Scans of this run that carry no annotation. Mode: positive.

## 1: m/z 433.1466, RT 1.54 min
M/Z | Height
65.0150 | 128
89.0600 | 45
163.0383 | 29
165.0185 | 37
178.0499 | 88
185.9635 | 24
191.9537 | 291
204.9628 | 32
205.0470 | 999
205.9678 | 29
206.0509 | 87
209.9644 | 24
219.0288 | 222
231.0285 | 46
234.9912 | 27
236.0650 | 781
237.0708 | 35
243.0276 | 24
261.0390 | 26
280.9978 | 99
301.0709 | 25
302.0320 | 22
313.0725 | 33
433.1470 | 224

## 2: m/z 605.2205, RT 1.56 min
M/Z | Height
64.0928 | 201
185.0422 | 67
257.0789 | 24
275.0887 | 24
393.1302 | 19
396.8914 | 16
397.1260 | 22
409.1268 | 25
411.1432 | 109
427.1368 | 282
428.1432 | 101
442.1596 | 155
443.1057 | 27
443.1669 | 759
444.1687 | 102
590.1957 | 16
605.2200 | 999

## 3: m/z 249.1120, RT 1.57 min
M/Z | Height
128.0621 | 47
129.0698 | 219
131.0854 | 335
133.0648 | 43
141.0696 | 54
143.0856 | 88
144.0566 | 53
145.0646 | 56
157.0648 | 175
159.0803 | 714
160.0835 | 69
161.0958 | 221
169.0768 | 59
170.0717 | 65
171.0803 | 163
172.0514 | 36
173.0595 | 80
174.0677 | 43
175.0753 | 55
187.0751 | 530
188.0789 | 53
189.0906 | 262
198.0672 | 52
199.0750 | 97
203.0698 | 62
204.0778 | 299
205.0846 | 62
206.0924 | 40
216.0782 | 114
217.0841 | 36
218.0934 | 63
219.1017 | 42
221.1167 | 67
231.1011 | 212
234.0878 | 37
249.1117 | 999

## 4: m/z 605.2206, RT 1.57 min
M/Z | Height
127.8667 | 20
130.9921 | 25
185.0422 | 112
196.0449 | 23
257.0792 | 40
397.1244 | 28
411.1417 | 155
412.1433 | 93
417.3616 | 25
427.1350 | 303
428.1412 | 196
442.1607 | 201
443.1667 | 999
444.1708 | 435
445.1676 | 27
452.6873 | 23
605.2189 | 933

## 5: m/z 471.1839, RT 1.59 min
M/Z | Height
64.0773 | 135
84.0185 | 32
95.0106 | 68
96.0185 | 42
112.0133 | 57
113.0212 | 134
157.0471 | 37
185.0420 | 133
201.0368 | 73
202.0449 | 18
203.0533 | 94
219.0616 | 82
234.0860 | 899
235.0922 | 133
259.0784 | 217
277.1039 | 113
309.1302 | 33
440.1646 | 79
441.1722 | 185
442.1758 | 20
471.1825 | 999

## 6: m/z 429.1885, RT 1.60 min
M/Z | Height
64.0239 | 999
103.0713 | 59
114.0916 | 123
122.0612 | 62
233.8448 | 66
239.7664 | 66
267.1264 | 266
285.1362 | 140
290.8947 | 67
297.1658 | 89
354.8348 | 73

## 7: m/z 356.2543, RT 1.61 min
M/Z | Height
69.0704 | 20
85.0652 | 115
96.0811 | 67
113.0599 | 93
113.1074 | 28
114.0914 | 999
115.0948 | 37
131.1178 | 105
190.1224 | 49
207.1490 | 21
208.1329 | 195
226.1913 | 27
227.1751 | 126
244.2014 | 49
338.2437 | 24

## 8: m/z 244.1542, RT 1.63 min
M/Z | Height
70.0656 | 142
85.0652 | 696
86.0686 | 34
113.0598 | 465
114.0638 | 25
114.0914 | 999
115.0949 | 56
130.0863 | 46
132.1018 | 167
244.1540 | 23

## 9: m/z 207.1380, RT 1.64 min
M/Z | Height
57.0341 | 46
64.0914 | 65
67.0548 | 113
69.0341 | 56
81.0704 | 56
83.0496 | 55
85.0288 | 79
85.0652 | 114
93.0703 | 77
95.0858 | 999
96.0891 | 56
105.0701 | 143
107.0857 | 215
109.0650 | 68
109.1013 | 61
119.0856 | 301
121.1013 | 181
123.0805 | 821
123.1168 | 130
124.0836 | 45
131.0854 | 67
133.1011 | 92
135.1168 | 48
137.0960 | 89
145.1011 | 57
147.0803 | 91
147.1167 | 248
149.0959 | 536
161.1322 | 258
163.1114 | 55
165.1273 | 162
171.1166 | 64
174.1039 | 51
184.9691 | 66
189.1272 | 311
207.1377 | 422

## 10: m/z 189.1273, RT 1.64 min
M/Z | Height
69.0341 | 56
79.0214 | 15
91.0543 | 16
105.0701 | 78
107.0856 | 19
117.0699 | 17
119.0856 | 168
129.0698 | 20
131.0853 | 51
133.0647 | 24
133.1010 | 56
143.0851 | 48
144.9469 | 23
145.1010 | 169
147.0802 | 85
147.1166 | 238
148.1200 | 22
156.0932 | 279
157.0964 | 26
159.1166 | 130
160.0877 | 19
161.0959 | 43
161.1322 | 75
171.1165 | 718
172.1200 | 67
174.1039 | 120
189.1272 | 999

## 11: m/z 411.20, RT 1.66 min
M/Z | Height
65.9742 | 10
65.9770 | 9
66.0874 | 6
124.9214 | 6
138.0549 | 39
139.0585 | 8
203.0533 | 26
231.1326 | 10
411.1981 | 999

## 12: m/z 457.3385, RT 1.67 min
M/Z | Height
69.0704 | 22
96.0809 | 108
113.1074 | 27
114.0914 | 999
115.0948 | 29
131.1178 | 131
195.1491 | 33
209.1645 | 94
210.1489 | 21
226.1906 | 61
227.1750 | 480
228.1591 | 185
228.1789 | 40
244.2019 | 189
308.2328 | 34
309.2168 | 21
322.2480 | 22
327.2274 | 88
339.2749 | 45
340.2585 | 154
341.2446 | 35
357.2856 | 101
439.3272 | 155
440.3125 | 97

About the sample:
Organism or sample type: Euphorbiaceae
MS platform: Q-Exactive Plus
Preparation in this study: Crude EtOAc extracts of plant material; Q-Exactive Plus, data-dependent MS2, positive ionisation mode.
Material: plant crude extract
Method: Q-Exactive Plus, ddMS2, positive mode
Setting: New Caledonia
Extract: ethyl acetate
Study: New Caledonian Euphorbiaceae part1
Keywords: euphorbiaceae, new-caledonia
